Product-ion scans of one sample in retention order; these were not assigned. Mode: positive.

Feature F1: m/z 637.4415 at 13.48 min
Very strong [70-100%]: 301.216
Strong [30-70%]: 255.211
Medium [10-30%]: 109.102, 159.117, 162.135, 233.151, 245.153, 265.189, 283.205, 284.213, 302.217
Weak [0-10%]: 143.083, 213.177, 219.131

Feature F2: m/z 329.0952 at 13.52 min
Very strong [70-100%]: 296.071
Strong [30-70%]: 268.074, 269.079, 314.078
Medium [10-30%]: 108.120, 135.053, 149.067, 175.071, 203.142, 214.230, 297.083, 313.069, 313.107, 315.081

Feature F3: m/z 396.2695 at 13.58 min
Very strong [70-100%]: 255.211, 301.215
Strong [30-70%]: 81.070, 95.085, 109.101, 143.085, 145.101, 173.134, 199.146, 245.155
Medium [10-30%]: 119.085, 131.083, 161.130, 171.116

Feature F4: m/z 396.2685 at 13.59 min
Very strong [70-100%]: 255.210, 301.217
Strong [30-70%]: 81.070, 95.086, 109.103, 143.085, 145.101, 159.117, 173.131, 199.151, 233.157, 245.156, 256.214, 283.204

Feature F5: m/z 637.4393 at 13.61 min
Very strong [70-100%]: 301.218
Strong [30-70%]: 255.209
Medium [10-30%]: 109.099, 123.117, 161.132, 219.138, 233.154, 245.153, 256.214, 283.203, 302.221
Weak [0-10%]: 173.132, 179.104, 265.199

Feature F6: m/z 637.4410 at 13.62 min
Very strong [70-100%]: 301.216
Strong [30-70%]: 255.210
Medium [10-30%]: 109.101, 123.117, 161.132, 199.148, 233.153, 245.153, 256.214, 283.206, 302.219
Weak [0-10%]: 95.086, 159.116, 265.196

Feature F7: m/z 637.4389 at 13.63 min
Very strong [70-100%]: 301.217
Strong [30-70%]: 255.210
Medium [10-30%]: 109.101, 123.118, 233.153, 245.155, 283.207, 302.221
Weak [0-10%]: 95.085, 161.134, 173.131, 199.150, 219.139, 256.213

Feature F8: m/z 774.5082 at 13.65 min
Very strong [70-100%]: 301.216, 319.227
Strong [30-70%]: 396.275
Medium [10-30%]: 255.208, 283.206, 302.220, 320.230, 397.280
Weak [0-10%]: 95.084, 161.134, 219.136, 245.158, 336.253, 361.239

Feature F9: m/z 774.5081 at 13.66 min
Very strong [70-100%]: 301.218, 319.227
Strong [30-70%]: 396.273
Medium [10-30%]: 255.211, 283.204, 302.218, 320.234, 361.231, 397.275
Weak [0-10%]: 245.151, 256.213, 336.249

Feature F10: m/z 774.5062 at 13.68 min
Very strong [70-100%]: 301.216
Strong [30-70%]: 319.227, 361.236, 396.272
Medium [10-30%]: 283.210, 302.222, 362.239, 378.266
Weak [0-10%]: 245.155, 255.215, 320.229, 336.251, 343.229, 397.272

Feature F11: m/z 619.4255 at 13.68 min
Very strong [70-100%]: 255.209, 301.219
Strong [30-70%]: 161.132
Medium [10-30%]: 95.086, 109.100, 123.116, 133.102, 159.114, 163.157, 191.108, 233.153, 245.185, 283.207, 302.216

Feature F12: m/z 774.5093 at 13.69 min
Very strong [70-100%]: 301.216, 361.237
Strong [30-70%]: 396.276
Medium [10-30%]: 302.220, 319.226, 362.242, 378.267
Weak [0-10%]: 161.135, 255.213, 283.207, 343.228, 379.259, 397.283

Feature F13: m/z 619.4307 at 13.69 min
Very strong [70-100%]: 301.217
Strong [30-70%]: 161.131, 255.211, 302.223
Medium [10-30%]: 95.085, 109.102, 159.115, 199.148, 219.138, 233.154, 245.154, 256.217, 265.200, 283.205

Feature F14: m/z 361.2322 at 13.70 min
Very strong [70-100%]: 143.086, 255.211
Strong [30-70%]: 69.070, 119.086, 131.086, 145.103, 147.080, 157.100, 173.132, 199.148, 227.144, 273.221, 283.209, 301.218

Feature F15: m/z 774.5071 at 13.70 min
Very strong [70-100%]: 301.216, 361.237
Medium [10-30%]: 302.220, 319.225, 362.239, 378.262, 396.275
Weak [0-10%]: 161.133, 189.092, 255.210, 283.205, 343.226, 379.264, 397.282

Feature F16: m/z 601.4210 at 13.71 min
Very strong [70-100%]: 161.132, 255.211, 301.216
Strong [30-70%]: 159.116, 283.204
Medium [10-30%]: 109.101, 147.117, 162.136, 173.133, 199.149, 245.152, 256.214, 265.195, 302.220

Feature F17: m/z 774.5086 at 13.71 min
Very strong [70-100%]: 301.216, 361.238
Medium [10-30%]: 302.220, 319.227, 362.241, 378.265, 396.274
Weak [0-10%]: 161.131, 255.211, 283.204, 343.228, 379.268, 397.276

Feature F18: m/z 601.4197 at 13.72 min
Very strong [70-100%]: 161.133, 255.211, 301.217
Strong [30-70%]: 159.117, 283.206
Medium [10-30%]: 147.117, 149.131, 162.136, 173.132, 199.147, 245.155, 256.213, 265.195, 302.222

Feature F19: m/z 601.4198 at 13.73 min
Very strong [70-100%]: 161.133, 255.211, 301.216
Strong [30-70%]: 159.117, 283.206
Medium [10-30%]: 109.101, 147.116, 162.136, 199.148, 245.153, 256.212, 265.195, 302.221
Weak [0-10%]: 149.133

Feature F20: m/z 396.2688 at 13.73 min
Very strong [70-100%]: 161.133, 255.209, 301.216
Strong [30-70%]: 143.087, 159.117, 283.205
Medium [10-30%]: 109.102, 147.118, 173.134, 199.148, 245.157, 256.217, 273.224, 302.219

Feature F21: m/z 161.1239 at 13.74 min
Very strong [70-100%]: 91.054, 105.070
Strong [30-70%]: 119.086
Medium [10-30%]: 77.039, 79.055, 81.069, 93.071, 103.053, 115.053, 117.069, 129.069, 131.082
Weak [0-10%]: 92.058, 106.077

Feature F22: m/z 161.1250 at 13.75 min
Very strong [70-100%]: 91.055, 105.070
Strong [30-70%]: 119.086
Medium [10-30%]: 77.039, 79.054, 81.068, 93.070, 103.054, 106.075, 117.070, 120.088, 129.068, 131.085, 132.092

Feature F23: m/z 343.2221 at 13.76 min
Very strong [70-100%]: 283.207
Strong [30-70%]: 227.143, 301.216
Medium [10-30%]: 147.080, 161.093, 171.082, 185.098, 201.127, 213.129, 241.157, 255.177, 284.209, 302.226
Weak [0-10%]: 189.093

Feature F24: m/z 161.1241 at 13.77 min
Very strong [70-100%]: 105.069
Strong [30-70%]: 79.054, 91.054, 119.085
Medium [10-30%]: 77.039, 81.069, 93.069, 106.074, 115.052, 117.068, 129.070, 130.075, 131.087, 133.103

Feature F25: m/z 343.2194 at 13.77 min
Very strong [70-100%]: 283.206, 301.216
Strong [30-70%]: 147.081, 213.128, 227.144
Medium [10-30%]: 161.097, 171.083, 173.098, 185.101, 199.114, 241.158, 259.206, 284.210, 302.222

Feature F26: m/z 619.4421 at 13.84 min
Very strong [70-100%]: 255.210, 301.214
Strong [30-70%]: 161.131
Medium [10-30%]: 109.101, 123.118, 159.118, 173.135, 219.142, 245.150, 245.182, 256.215, 265.196, 283.210, 302.217

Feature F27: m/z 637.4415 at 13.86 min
Very strong [70-100%]: 301.216
Strong [30-70%]: 255.208
Medium [10-30%]: 95.086, 109.103, 131.088, 161.134, 173.134, 199.146, 219.136, 245.155, 283.208, 302.221
Weak [0-10%]: 143.084, 159.118

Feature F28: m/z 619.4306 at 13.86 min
Very strong [70-100%]: 301.217
Strong [30-70%]: 161.133, 255.211
Medium [10-30%]: 109.100, 137.137, 149.132, 199.148, 219.141, 233.157, 245.155, 256.215, 265.195, 283.206, 302.222

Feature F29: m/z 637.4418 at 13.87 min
Very strong [70-100%]: 301.216
Strong [30-70%]: 255.211
Medium [10-30%]: 95.086, 233.157, 245.154, 256.212, 283.206, 302.218
Weak [0-10%]: 143.088, 159.118, 161.132, 173.134, 179.106, 265.197

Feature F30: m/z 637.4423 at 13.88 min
Very strong [70-100%]: 301.216
Strong [30-70%]: 255.211
Medium [10-30%]: 95.085, 123.116, 159.117, 233.156, 245.154, 283.208, 302.219
Weak [0-10%]: 109.101, 143.089, 161.132, 219.139, 256.214

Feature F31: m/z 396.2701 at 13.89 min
Very strong [70-100%]: 255.211, 301.217
Strong [30-70%]: 95.085, 109.101, 143.086, 159.116, 161.134, 199.148, 245.155, 283.205
Medium [10-30%]: 123.118, 173.132, 233.155, 256.215

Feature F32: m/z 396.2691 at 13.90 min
Very strong [70-100%]: 255.211, 301.218
Strong [30-70%]: 109.102, 143.085, 159.116, 161.132, 199.149, 245.152, 283.204
Medium [10-30%]: 95.087, 145.102, 173.132, 256.214, 302.222

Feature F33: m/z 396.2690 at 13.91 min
Very strong [70-100%]: 255.212, 301.216
Strong [30-70%]: 95.085, 109.101, 143.087, 159.119, 161.133, 173.133, 283.206
Medium [10-30%]: 81.069, 123.116, 199.150, 245.152, 256.213

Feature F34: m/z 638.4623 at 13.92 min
Very strong [70-100%]: 301.216
Strong [30-70%]: 255.210
Medium [10-30%]: 95.085, 143.085, 233.155, 245.149, 256.213, 283.205, 302.220
Weak [0-10%]: 109.104, 161.134, 173.132, 179.106, 273.224

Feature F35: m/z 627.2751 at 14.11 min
Very strong [70-100%]: 627.280
Weak [0-10%]: 192.164, 237.164, 296.200, 610.390

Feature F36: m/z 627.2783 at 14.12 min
Very strong [70-100%]: 627.283
Weak [0-10%]: 282.242, 289.228, 351.202

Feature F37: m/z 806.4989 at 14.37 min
Very strong [70-100%]: 412.273
Strong [30-70%]: 259.168, 301.215
Medium [10-30%]: 213.162, 361.237, 413.273
Weak [0-10%]: 97.064, 189.090, 197.127, 241.170, 255.220, 283.207, 302.221, 335.218

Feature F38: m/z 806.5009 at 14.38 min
Very strong [70-100%]: 412.270
Strong [30-70%]: 259.168, 301.215
Medium [10-30%]: 213.164, 302.219, 413.265
Weak [0-10%]: 81.069, 151.076, 161.135, 179.111, 199.149, 214.165, 335.223, 361.235

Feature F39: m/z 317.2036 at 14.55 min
Very strong [70-100%]: 173.133
Strong [30-70%]: 131.085
Medium [10-30%]: 83.053, 85.059, 105.070, 119.082, 145.096, 171.114, 174.137, 219.140
Weak [0-10%]: 135.118, 147.114, 149.062, 199.146

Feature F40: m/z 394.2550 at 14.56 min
Very strong [70-100%]: 173.132, 219.136
Strong [30-70%]: 83.048, 376.258
Medium [10-30%]: 174.134, 220.139, 271.199, 299.201, 317.211
Weak [0-10%]: 119.085, 143.082, 189.088, 300.208, 377.262

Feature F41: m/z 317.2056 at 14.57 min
Very strong [70-100%]: 173.133
Strong [30-70%]: 83.048, 131.086
Medium [10-30%]: 119.085, 174.137, 219.138
Weak [0-10%]: 81.070, 95.085, 105.071, 135.114, 143.085, 159.118, 171.120, 197.133

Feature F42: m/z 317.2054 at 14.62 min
Very strong [70-100%]: 173.132
Strong [30-70%]: 83.048, 131.086
Medium [10-30%]: 105.068, 119.085, 133.099, 145.099, 171.117, 174.132, 243.172, 253.198
Weak [0-10%]: 93.073, 197.132, 219.141

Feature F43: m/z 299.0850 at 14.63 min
Very strong [70-100%]: 284.067
Strong [30-70%]: 69.069, 93.069, 131.089, 133.102, 143.086, 145.105, 157.097, 159.116, 255.216, 256.073
Medium [10-30%]: 109.102, 199.147, 285.062

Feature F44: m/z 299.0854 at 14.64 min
Very strong [70-100%]: 284.066
Strong [30-70%]: 91.056, 93.074, 95.083, 105.070, 109.098, 143.083, 159.116, 256.071, 257.078
Medium [10-30%]: 81.069, 145.102, 173.131, 255.217

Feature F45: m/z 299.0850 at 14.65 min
Very strong [70-100%]: 284.068
Strong [30-70%]: 145.101, 256.073, 285.082
Medium [10-30%]: 81.069, 131.087, 147.108, 147.131, 157.099, 159.119, 163.110, 167.030, 199.139, 283.193

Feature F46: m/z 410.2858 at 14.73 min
Very strong [70-100%]: 301.214
Strong [30-70%]: 159.117, 161.133, 199.148, 245.154, 255.212, 283.204, 302.217
Medium [10-30%]: 95.085, 109.101, 123.120, 191.105, 256.215, 273.221

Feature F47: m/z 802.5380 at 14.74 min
Very strong [70-100%]: 301.214, 375.253
Strong [30-70%]: 410.289
Medium [10-30%]: 161.130, 302.213, 357.239, 376.259, 392.275, 411.281
Weak [0-10%]: 189.094, 255.217, 283.203, 319.219, 349.255

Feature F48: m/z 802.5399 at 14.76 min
Very strong [70-100%]: 301.217, 375.254
Medium [10-30%]: 302.222, 319.230, 376.251, 410.293
Weak [0-10%]: 161.127, 171.109, 245.178, 256.217, 283.209, 315.220, 357.242, 392.284

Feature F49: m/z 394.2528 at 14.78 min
Very strong [70-100%]: 271.206
Strong [30-70%]: 127.111, 131.086, 145.101, 159.118, 213.160, 253.197, 299.203, 376.256
Medium [10-30%]: 95.084, 109.100, 143.087, 197.136, 259.169

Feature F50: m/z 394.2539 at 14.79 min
Very strong [70-100%]: 145.101, 253.195, 271.206, 299.204
Strong [30-70%]: 95.086, 131.087, 159.117, 173.131, 197.130, 213.161, 259.166, 376.255
Medium [10-30%]: 105.072, 109.099

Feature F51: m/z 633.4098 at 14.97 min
Very strong [70-100%]: 299.199
Medium [10-30%]: 125.098, 127.110, 253.198, 271.207, 272.215, 281.188, 300.204, 317.215
Weak [0-10%]: 145.101, 147.116, 161.134, 207.134, 243.241

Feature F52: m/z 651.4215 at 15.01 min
Very strong [70-100%]: 299.200
Strong [30-70%]: 271.206, 317.207
Medium [10-30%]: 253.198, 300.209, 301.213, 315.199, 318.210
Weak [0-10%]: 127.110, 207.139, 254.232, 272.218, 281.186, 633.416

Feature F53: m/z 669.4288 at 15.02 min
Very strong [70-100%]: 317.211
Medium [10-30%]: 318.214, 335.222

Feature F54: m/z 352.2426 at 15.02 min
Very strong [70-100%]: 243.209, 271.205, 317.210
Strong [30-70%]: 191.107, 289.219
Medium [10-30%]: 95.085, 105.069, 109.101, 145.100, 149.059, 177.092, 253.197, 272.204, 299.201

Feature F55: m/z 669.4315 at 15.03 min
Very strong [70-100%]: 317.211
Medium [10-30%]: 318.214, 335.222

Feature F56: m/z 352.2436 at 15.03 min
Very strong [70-100%]: 243.211, 317.211
Strong [30-70%]: 191.106, 271.207, 299.200
Medium [10-30%]: 95.086, 147.117, 149.060, 177.091, 219.137, 244.215, 253.196, 272.210, 289.215

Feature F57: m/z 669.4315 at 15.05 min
Very strong [70-100%]: 317.211
Medium [10-30%]: 318.215, 335.223

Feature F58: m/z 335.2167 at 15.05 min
Very strong [70-100%]: 149.061, 243.211, 271.208
Strong [30-70%]: 81.069, 91.055, 95.086, 105.069, 133.102, 145.101, 147.116, 163.074, 173.132, 187.146, 191.107

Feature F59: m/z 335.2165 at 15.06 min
Very strong [70-100%]: 243.211
Strong [30-70%]: 81.069, 91.055, 95.085, 105.070, 109.102, 145.102, 147.117, 149.060, 173.132, 177.092, 187.145, 191.107, 271.205

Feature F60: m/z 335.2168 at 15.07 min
Very strong [70-100%]: 243.212, 271.205
Strong [30-70%]: 91.054, 95.085, 105.070, 109.101, 145.101, 149.059, 173.131, 187.148, 191.108
Medium [10-30%]: 97.101, 159.117, 177.092

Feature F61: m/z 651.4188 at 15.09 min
Very strong [70-100%]: 301.216, 317.212
Strong [30-70%]: 273.223, 299.201, 319.228
Medium [10-30%]: 127.115, 255.213, 271.210, 300.197, 302.221, 315.195, 318.214, 335.225
Weak [0-10%]: 253.194

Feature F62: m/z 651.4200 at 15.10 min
Very strong [70-100%]: 301.215, 317.210
Strong [30-70%]: 271.208, 273.221, 299.206, 318.217, 319.227
Medium [10-30%]: 127.113, 253.198, 255.214, 256.221, 302.212, 315.194, 335.220

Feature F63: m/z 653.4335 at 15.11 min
Very strong [70-100%]: 301.216
Strong [30-70%]: 273.221, 317.212, 319.228
Medium [10-30%]: 127.112, 255.211, 302.223
Weak [0-10%]: 157.102, 256.211, 274.224, 297.190, 299.199, 318.218, 320.224

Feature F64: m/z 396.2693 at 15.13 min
Very strong [70-100%]: 127.112, 301.218
Strong [30-70%]: 187.147, 255.214, 273.218
Medium [10-30%]: 71.050, 109.103, 145.104, 159.115, 171.120, 199.149, 274.219, 283.206, 302.216

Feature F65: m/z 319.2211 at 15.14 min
Very strong [70-100%]: 81.070, 95.085, 105.070, 145.102, 187.150
Strong [30-70%]: 91.055, 119.087, 127.112, 131.084, 133.102, 149.060, 159.118, 173.131, 243.212

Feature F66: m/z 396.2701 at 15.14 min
Very strong [70-100%]: 127.111, 301.218
Strong [30-70%]: 273.221
Medium [10-30%]: 71.048, 145.104, 159.116, 173.132, 187.147, 255.212, 302.224
Weak [0-10%]: 131.082, 171.114, 175.150, 221.149

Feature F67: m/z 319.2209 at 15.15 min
Very strong [70-100%]: 81.070, 95.084, 105.071, 133.101, 145.102, 187.149
Strong [30-70%]: 71.048, 91.053, 109.101, 119.086, 127.111, 149.061, 159.118, 173.132

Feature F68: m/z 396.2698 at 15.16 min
Very strong [70-100%]: 127.111, 301.216
Strong [30-70%]: 255.211, 273.225
Medium [10-30%]: 71.049, 145.098, 159.120, 171.117, 185.135, 187.150, 199.150, 274.229, 302.217, 319.225

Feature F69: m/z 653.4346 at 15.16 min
Very strong [70-100%]: 301.215
Strong [30-70%]: 273.222, 317.212, 319.226
Medium [10-30%]: 127.114, 255.208, 302.220, 303.232
Weak [0-10%]: 109.102, 199.142, 221.151, 256.202, 318.209, 320.232

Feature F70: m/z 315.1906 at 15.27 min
Very strong [70-100%]: 105.069, 145.100
Strong [30-70%]: 81.070, 91.054, 93.071, 95.085, 107.085, 131.085, 133.100, 147.117, 149.059, 159.118, 243.212, 297.181

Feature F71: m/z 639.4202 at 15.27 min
Very strong [70-100%]: 287.201
Medium [10-30%]: 288.203, 317.215
Weak [0-10%]: 305.205, 306.213

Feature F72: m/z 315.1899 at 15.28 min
Very strong [70-100%]: 81.069, 95.085, 105.070, 145.102, 297.186
Strong [30-70%]: 91.054, 109.100, 119.086, 131.087, 133.102, 149.061, 159.117, 191.107, 243.207

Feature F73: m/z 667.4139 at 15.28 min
Very strong [70-100%]: 317.212
Strong [30-70%]: 315.196
Medium [10-30%]: 316.199, 318.217, 335.221
Weak [0-10%]: 297.187, 333.206

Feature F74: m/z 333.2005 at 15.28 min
Very strong [70-100%]: 297.186
Strong [30-70%]: 81.069, 95.087, 105.070, 107.085, 131.086, 145.100, 149.059, 159.115, 173.134, 191.109, 243.210, 271.210
Medium [10-30%]: 93.072

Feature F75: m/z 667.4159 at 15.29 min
Very strong [70-100%]: 317.211
Strong [30-70%]: 315.196
Medium [10-30%]: 297.182, 316.199, 318.216, 335.221
Weak [0-10%]: 287.197, 333.209

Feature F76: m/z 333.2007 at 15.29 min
Very strong [70-100%]: 297.184
Strong [30-70%]: 109.100, 145.101
Medium [10-30%]: 81.070, 95.086, 105.071, 147.114, 149.059, 191.107, 231.137, 241.197, 243.212, 271.209, 298.188

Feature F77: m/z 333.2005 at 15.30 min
Very strong [70-100%]: 297.183
Strong [30-70%]: 105.069, 145.102, 241.197, 243.210
Medium [10-30%]: 107.084, 109.103, 119.085, 131.086, 133.101, 149.060, 163.074, 185.133, 298.189

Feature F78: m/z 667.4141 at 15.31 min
Very strong [70-100%]: 315.195, 317.211
Medium [10-30%]: 297.184, 316.198, 318.216, 333.207, 335.222
Weak [0-10%]: 287.203, 334.211

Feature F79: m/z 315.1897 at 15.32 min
Very strong [70-100%]: 297.185
Strong [30-70%]: 81.069, 95.086, 105.071, 131.085, 145.101
Medium [10-30%]: 93.071, 107.085, 119.085, 133.103, 159.116, 187.148, 215.105, 251.180

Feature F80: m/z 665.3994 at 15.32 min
Very strong [70-100%]: 315.196
Medium [10-30%]: 297.185, 316.199, 317.210, 333.207
Weak [0-10%]: 287.199, 335.219

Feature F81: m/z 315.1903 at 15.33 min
Very strong [70-100%]: 297.185
Strong [30-70%]: 95.085, 105.069, 131.086, 145.102
Medium [10-30%]: 81.069, 91.054, 107.085, 119.085, 133.102, 149.059, 159.116, 185.134, 215.110

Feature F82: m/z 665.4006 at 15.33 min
Very strong [70-100%]: 315.196
Medium [10-30%]: 297.186, 316.199, 317.211, 333.206
Weak [0-10%]: 287.201, 335.225

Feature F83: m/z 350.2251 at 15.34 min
Very strong [70-100%]: 297.185
Strong [30-70%]: 243.209
Medium [10-30%]: 95.086, 105.069, 145.101, 149.063, 191.107, 231.137, 241.194, 271.206, 289.217, 298.186, 299.200, 317.209

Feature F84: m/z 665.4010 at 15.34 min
Very strong [70-100%]: 315.195
Medium [10-30%]: 297.185, 316.199, 317.209, 333.207
Weak [0-10%]: 287.200

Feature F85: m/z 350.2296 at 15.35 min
Very strong [70-100%]: 297.184
Medium [10-30%]: 95.085, 145.096, 149.058, 191.108, 231.137, 241.197, 243.212, 269.187, 271.205, 298.187, 299.201, 315.191, 317.213

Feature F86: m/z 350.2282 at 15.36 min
Very strong [70-100%]: 297.187
Medium [10-30%]: 149.058, 191.110, 231.140, 241.200, 243.209, 269.187, 271.204, 287.199, 289.215, 298.186, 299.197, 315.197, 317.210

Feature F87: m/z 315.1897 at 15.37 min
Very strong [70-100%]: 297.186
Strong [30-70%]: 105.071, 145.102
Medium [10-30%]: 81.069, 91.053, 95.086, 107.085, 109.100, 119.088, 131.087, 133.099, 147.119, 159.116, 298.188

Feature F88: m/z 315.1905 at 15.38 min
Very strong [70-100%]: 297.184
Strong [30-70%]: 145.103
Medium [10-30%]: 81.071, 91.055, 95.086, 105.070, 109.103, 119.084, 131.086, 133.100, 143.085, 147.116, 159.118, 163.073

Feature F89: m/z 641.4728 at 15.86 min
Very strong [70-100%]: 303.232
Strong [30-70%]: 321.244
Medium [10-30%]: 304.235
Weak [0-10%]: 257.229, 285.220, 322.246

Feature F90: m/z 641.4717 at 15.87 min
Very strong [70-100%]: 303.231
Medium [10-30%]: 285.222, 304.236, 321.242
Weak [0-10%]: 257.227, 322.245

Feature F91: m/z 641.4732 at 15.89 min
Very strong [70-100%]: 303.233
Strong [30-70%]: 321.241
Medium [10-30%]: 304.235
Weak [0-10%]: 257.227, 285.222, 322.245

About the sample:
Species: Eremophila obliquisepala
MS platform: micrOTOF-Q II
Phylogenetic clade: h12
Setting: eremean
Material: leaf extract
Project: Plant tribe Myoporeae: 291 species and subspecies
